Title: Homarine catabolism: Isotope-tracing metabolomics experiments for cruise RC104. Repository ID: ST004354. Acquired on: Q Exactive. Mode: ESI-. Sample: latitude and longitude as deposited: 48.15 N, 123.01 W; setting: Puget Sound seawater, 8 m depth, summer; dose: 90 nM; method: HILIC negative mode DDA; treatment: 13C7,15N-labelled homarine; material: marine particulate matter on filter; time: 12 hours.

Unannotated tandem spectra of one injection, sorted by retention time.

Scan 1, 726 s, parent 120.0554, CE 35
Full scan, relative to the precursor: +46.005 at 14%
59.9897 (2) 61.9871 (6) 65.0133 (3) 65.9679 (2) 71.8958 (2) 79.0287 (3) 120.0555 (100)

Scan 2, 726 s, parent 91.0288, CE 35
50.0024 (19) 68.9929 (6) 72.9808 (5) 74.9895 (62) 91.0289 (100)

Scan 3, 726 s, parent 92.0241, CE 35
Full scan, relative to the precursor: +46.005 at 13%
50.0024 (6) 65.0133 (100) 74.8901 (2) 75.9893 (4) 92.0242 (64)

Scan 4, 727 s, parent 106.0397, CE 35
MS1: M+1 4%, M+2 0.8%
59.9953 (1) 64.0180 (10) 65.0133 (13) 106.0398 (100)

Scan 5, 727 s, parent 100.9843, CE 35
56.9945 (40) 57.0333 (11) 58.0285 (25) 60.9918 (14) 69.0742 (11) 74.9925 (100)

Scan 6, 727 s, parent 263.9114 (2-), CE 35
202.9476 (27) 215.9371 (40) 221.1314 (17) 224.9426 (100) 224.9536 (20) 225.4430 (25) 228.9272 (22) 237.9200 (22)
237.9323 (75) 238.4334 (50) 250.9224 (71) 251.4227 (18) 259.9281 (37) 263.9120 (23)

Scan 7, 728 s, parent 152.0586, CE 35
89.0417 (1) 107.0653 (100) 134.0480 (55) 134.9594 (2) 152.0587 (38)

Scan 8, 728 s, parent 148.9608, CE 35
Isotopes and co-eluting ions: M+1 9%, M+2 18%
74.9926 (57) 75.9934 (2) 84.8942 (1) 90.9320 (1) 90.9701 (1) 104.0616 (1) 105.0585 (2) 105.0649 (8)
106.0397 (2) 106.0621 (1) 131.0379 (2) 131.0443 (5) 144.9933 (1) 148.9609 (100)

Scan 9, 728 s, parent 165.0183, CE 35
79.9561 (6) 82.0398 (13) 90.9701 (27) 121.0283 (100) 123.0667 (2) 149.0085 (13) 165.0189 (16)

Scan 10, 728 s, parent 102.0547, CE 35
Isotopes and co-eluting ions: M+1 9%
60.9655 (3) 68.9280 (3) 73.0283 (19) 75.9934 (3) 102.0548 (100)

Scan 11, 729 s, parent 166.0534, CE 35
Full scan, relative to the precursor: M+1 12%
55.0765 (1) 60.9438 (1) 68.9945 (1) 79.9561 (53) 80.9639 (3) 97.0394 (2) 122.0317 (5) 124.0063 (8)
124.0504 (1) 150.0080 (1) 166.0535 (100)

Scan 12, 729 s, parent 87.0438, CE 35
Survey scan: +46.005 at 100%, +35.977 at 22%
55.5527 (4) 61.3526 (5) 63.2701 (5) 63.8163 (4) 63.8598 (4) 64.1252 (4) 66.6899 (4) 72.9299 (4)
79.2750 (5) 87.0439 (100)

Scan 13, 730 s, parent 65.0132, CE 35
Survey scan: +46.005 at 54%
64.0054 (3) 64.9690 (1) 65.0133 (100)

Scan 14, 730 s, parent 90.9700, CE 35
50.0024 (4) 59.9661 (1) 60.0373 (1) 74.9895 (9) 90.9701 (100)

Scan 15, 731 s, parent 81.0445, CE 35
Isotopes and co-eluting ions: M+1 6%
64.0180 (5) 65.0133 (19) 81.0446 (100)

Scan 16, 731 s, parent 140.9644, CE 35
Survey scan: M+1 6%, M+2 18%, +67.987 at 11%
63.9613 (7) 74.9926 (100) 75.9934 (2) 140.9647 (2)

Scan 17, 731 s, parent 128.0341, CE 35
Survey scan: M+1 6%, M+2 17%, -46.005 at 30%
79.9560 (3) 90.8800 (2) 105.9726 (2) 121.9372 (2) 128.0342 (100)

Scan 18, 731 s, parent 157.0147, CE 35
65.0133 (6) 74.9926 (26) 78.9720 (4) 79.9799 (5) 89.0134 (3) 90.9701 (89) 91.0290 (3) 92.0493 (15)
93.0527 (60) 115.0289 (6) 130.0399 (20) 133.9841 (27) 134.9808 (6) 157.0152 (100)

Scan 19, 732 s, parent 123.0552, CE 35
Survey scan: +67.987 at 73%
52.9972 (9) 58.0285 (10) 60.9919 (15) 64.0180 (15) 65.0134 (10) 81.0445 (100) 82.0285 (23) 96.0443 (10)
123.0553 (93)

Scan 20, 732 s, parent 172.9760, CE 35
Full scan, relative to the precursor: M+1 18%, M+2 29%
65.0132 (4) 74.9925 (49) 90.9701 (15) 91.0288 (4) 104.0526 (6) 106.0396 (3) 129.0546 (5) 132.0557 (10)
132.9832 (100) 133.9839 (3) 146.0349 (5) 146.0713 (3) 154.9464 (72) 172.9760 (89)

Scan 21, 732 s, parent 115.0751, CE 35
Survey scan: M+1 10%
68.8961 (4) 71.0126 (18) 71.0490 (19) 71.9800 (4) 73.0395 (15) 74.9926 (31) 97.9301 (5) 115.0753 (100)

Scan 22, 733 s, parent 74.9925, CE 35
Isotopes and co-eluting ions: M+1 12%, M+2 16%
74.9925 (100)

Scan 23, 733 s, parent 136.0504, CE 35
54.0335 (31) 57.0180 (30) 58.9946 (34) 63.8947 (36) 65.0132 (36) 67.0290 (43) 77.9643 (29) 93.0336 (47)
96.0316 (45) 109.0393 (33) 118.0400 (34) 133.9839 (39) 136.0506 (100)

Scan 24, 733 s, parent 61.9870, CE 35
61.9871 (100) 61.9951 (19)

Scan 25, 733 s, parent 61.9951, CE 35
61.9871 (100) 61.9951 (18)

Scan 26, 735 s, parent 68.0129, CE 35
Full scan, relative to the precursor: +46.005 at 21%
50.0024 (34) 62.9597 (1) 63.5918 (1) 65.9402 (1) 65.9973 (3) 66.2376 (1) 68.0130 (100)

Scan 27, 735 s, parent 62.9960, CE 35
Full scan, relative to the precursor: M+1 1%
62.9961 (100)

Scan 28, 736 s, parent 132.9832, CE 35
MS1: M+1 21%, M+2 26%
65.0132 (1) 74.9925 (8) 91.0288 (1) 93.0001 (2) 106.0398 (1) 132.9832 (100)

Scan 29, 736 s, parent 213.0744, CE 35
63.9612 (10) 64.9690 (20) 92.0493 (3) 93.0527 (3) 136.0427 (2) 137.0462 (2) 141.0005 (4) 142.0041 (5)
147.0998 (7) 148.1121 (1) 149.1155 (12) 156.0115 (2) 157.0152 (2) 213.0780 (100)

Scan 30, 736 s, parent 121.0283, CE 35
63.9462 (13) 65.0134 (14) 65.9973 (25) 67.0289 (13) 68.9980 (12) 79.0287 (25) 93.0333 (44) 94.0285 (16)
94.9916 (28) 121.0284 (100)

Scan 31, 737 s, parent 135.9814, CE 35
61.9872 (6) 63.9612 (8) 67.0290 (7) 76.1028 (5) 87.0160 (6) 109.0396 (8) 118.0401 (6) 133.9837 (9)
135.9816 (100)

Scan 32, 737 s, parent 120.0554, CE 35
61.9871 (5) 65.0132 (4) 65.9973 (2) 69.9263 (2) 71.9861 (2) 79.0288 (3) 93.0082 (2) 105.0326 (2)
120.0556 (100)

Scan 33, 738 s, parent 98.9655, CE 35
59.9810 (68) 82.9529 (100)

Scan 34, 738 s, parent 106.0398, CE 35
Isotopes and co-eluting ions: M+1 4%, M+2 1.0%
51.9519 (1) 59.9953 (2) 64.0180 (10) 65.0133 (15) 69.9277 (1) 70.0037 (1) 72.9739 (1) 106.0398 (100)

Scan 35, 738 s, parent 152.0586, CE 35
107.0653 (100) 134.0480 (56) 152.0587 (36)

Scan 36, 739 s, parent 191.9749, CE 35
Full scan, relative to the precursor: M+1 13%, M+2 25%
72.0847 (1) 74.9926 (3) 132.9836 (1) 133.9841 (2) 145.0298 (2) 163.0404 (2) 165.0563 (3) 173.9645 (1)
174.0280 (17) 191.9749 (100)

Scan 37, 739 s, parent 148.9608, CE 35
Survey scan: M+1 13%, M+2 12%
74.9926 (62) 75.9933 (1) 79.8820 (1) 90.9701 (1) 103.0407 (1) 104.0552 (1) 104.0615 (2) 105.0588 (4)
105.0648 (11) 106.0400 (1) 131.0381 (2) 131.0443 (7) 148.9609 (100)

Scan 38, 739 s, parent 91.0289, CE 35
50.0024 (22) 59.9661 (6) 64.0182 (6) 74.9896 (67) 91.0290 (100)

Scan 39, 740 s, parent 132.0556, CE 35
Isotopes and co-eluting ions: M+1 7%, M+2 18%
64.0180 (6) 65.0133 (19) 67.0290 (76) 74.9926 (34) 77.0131 (5) 81.0446 (27) 91.0290 (100) 93.0000 (11)
105.0447 (34) 132.0557 (86)

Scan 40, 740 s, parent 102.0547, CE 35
61.0226 (3) 68.9418 (2) 73.0282 (14) 75.9934 (3) 102.0548 (100)

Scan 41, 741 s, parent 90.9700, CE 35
50.0024 (2) 58.0338 (1) 74.9895 (9) 79.9515 (1) 87.0602 (1) 90.9701 (100)

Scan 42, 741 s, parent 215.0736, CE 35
65.9570 (11) 66.9648 (21) 93.0527 (4) 138.0385 (3) 139.0418 (2) 142.9964 (3) 143.9998 (5) 144.0081 (5)
147.0998 (9) 148.9608 (11) 149.1155 (13) 159.0107 (2) 174.9403 (3) 215.0735 (100)

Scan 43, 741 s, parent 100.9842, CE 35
56.9945 (39) 58.0286 (18) 60.9919 (16) 74.9926 (100)

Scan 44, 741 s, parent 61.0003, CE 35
60.9918 (100)

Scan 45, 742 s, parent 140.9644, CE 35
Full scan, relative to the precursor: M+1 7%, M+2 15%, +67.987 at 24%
63.9612 (7) 74.9925 (100) 75.9933 (2) 93.0334 (1) 99.0552 (1) 140.9645 (2)

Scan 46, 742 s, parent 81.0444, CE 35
64.0181 (5) 65.0133 (17) 78.9577 (7) 81.0445 (100)

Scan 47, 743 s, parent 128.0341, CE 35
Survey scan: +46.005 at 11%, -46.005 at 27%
52.0148 (2) 70.9889 (3) 79.9561 (5) 82.0287 (4) 85.0586 (3) 128.0343 (100)

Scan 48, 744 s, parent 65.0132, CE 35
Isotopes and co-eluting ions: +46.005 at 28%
64.0054 (2) 64.9690 (1) 65.0133 (100)

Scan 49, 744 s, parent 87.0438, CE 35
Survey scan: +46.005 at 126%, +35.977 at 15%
53.6570 (5) 69.0656 (5) 80.7817 (5) 87.0439 (100)

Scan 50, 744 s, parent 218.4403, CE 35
74.9925 (100) 79.9152 (74) 83.9286 (78) 130.0387 (82)

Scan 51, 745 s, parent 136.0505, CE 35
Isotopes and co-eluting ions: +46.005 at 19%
59.9925 (26) 65.0132 (31) 67.0288 (36) 69.0540 (31) 78.9578 (49) 81.0445 (38) 93.0332 (48) 136.0506 (100)

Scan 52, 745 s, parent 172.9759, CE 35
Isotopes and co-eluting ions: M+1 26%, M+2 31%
65.0133 (4) 74.9926 (50) 90.9702 (13) 91.0288 (4) 104.0528 (3) 119.0239 (3) 129.0545 (3) 132.0557 (10)
132.9833 (100) 133.9840 (4) 146.0349 (4) 146.0715 (2) 154.9465 (48) 172.9761 (84)

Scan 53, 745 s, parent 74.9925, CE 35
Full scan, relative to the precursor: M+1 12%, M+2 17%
74.9926 (100)

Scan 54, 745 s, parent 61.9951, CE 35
61.9872 (100) 61.9952 (21)

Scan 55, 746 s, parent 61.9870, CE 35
61.9871 (100) 61.9951 (20)

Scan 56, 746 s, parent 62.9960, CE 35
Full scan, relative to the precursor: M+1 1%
60.9919 (1) 62.9961 (100)

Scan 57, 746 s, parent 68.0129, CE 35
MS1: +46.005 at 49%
50.0024 (38) 65.9972 (2) 68.0129 (100)

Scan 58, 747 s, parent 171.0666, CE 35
65.0133 (42) 78.9578 (49) 81.0446 (10) 83.0491 (8) 89.0133 (24) 96.9588 (10) 105.0446 (16) 106.0400 (11)
127.0755 (17) 129.0448 (13) 130.0401 (19) 144.0557 (43) 148.9610 (17) 171.0667 (100)

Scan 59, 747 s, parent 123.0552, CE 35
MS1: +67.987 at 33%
64.0180 (12) 65.0133 (16) 75.9269 (7) 75.9849 (8) 78.9578 (23) 81.0445 (70) 82.0285 (21) 94.9430 (7)
111.1446 (7) 123.0553 (100)

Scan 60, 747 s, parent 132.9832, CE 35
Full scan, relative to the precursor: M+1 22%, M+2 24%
65.0133 (1) 74.9925 (8) 91.0289 (1) 93.0001 (2) 106.0399 (1) 132.9832 (100)
